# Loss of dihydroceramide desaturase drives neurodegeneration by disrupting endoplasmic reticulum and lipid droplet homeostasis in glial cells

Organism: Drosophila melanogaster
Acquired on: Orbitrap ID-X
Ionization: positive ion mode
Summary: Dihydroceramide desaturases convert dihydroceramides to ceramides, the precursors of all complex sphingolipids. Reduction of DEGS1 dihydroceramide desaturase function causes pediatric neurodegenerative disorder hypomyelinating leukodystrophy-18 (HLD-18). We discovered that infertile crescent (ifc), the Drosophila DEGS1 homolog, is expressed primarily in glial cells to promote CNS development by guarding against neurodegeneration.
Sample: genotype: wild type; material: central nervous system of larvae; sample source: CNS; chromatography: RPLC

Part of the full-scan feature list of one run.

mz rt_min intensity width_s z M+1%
837.548 15.33 1.8e5 7 - -
1494.048 15.33 1.7e5 4 1 79
816.506 15.33 1.5e5 7 - -
908.517 15.33 1.3e5 8 - -
823.526 15.33 1.2e5 6 1 25
744.046 15.33 1.2e5 6 2 56
751.526 15.33 1.0e5 5 1 52
884.493 15.33 8.7e4 6 - -
1490.567 15.33 7.0e4 2 - -
1486.079 15.33 6.7e4 4 - -
824.475 15.33 6.4e4 8 - -
385.754 15.33 5.1e4 5 - -
785.521 15.33 4.9e4 5 - -
861.992 15.33 4.8e4 6 - -
1223.767 15.33 4.3e4 3 - -
1135.783 15.33 4.3e4 6 2 70
1483.046 15.33 4.2e4 5 - -
863.592 15.33 4.2e4 4 - -
819.658 15.34 3.2e5 6 - -
778.618 15.34 7.5e4 6 1 54
1124.292 15.34 6.5e4 4 2 122
833.496 15.35 6.2e4 6 1 44
841.519 15.35 5.3e4 6 - -
861.490 15.35 4.8e4 4 - -
732.514 15.36 2.9e5 7 1 45
685.501 15.36 1.9e5 5 1 43
743.545 15.36 9.8e4 4 - -
752.029 15.36 9.0e4 5 2 58
974.463 15.36 8.5e4 8 - -
813.497 15.36 5.6e4 4 - -
701.474 15.36 4.2e4 5 - -
702.507 15.37 2.8e5 6 1 49
755.037 15.37 2.3e5 5 - -
822.523 15.37 2.2e5 7 - -
952.481 15.37 2.1e5 8 1 51
736.565 15.37 1.9e5 6 1 13
750.624 15.37 1.9e5 5 1 63
820.662 15.37 1.8e5 6 1 31
859.530 15.37 1.4e5 7 - -
764.639 15.37 9.7e4 4 1 36
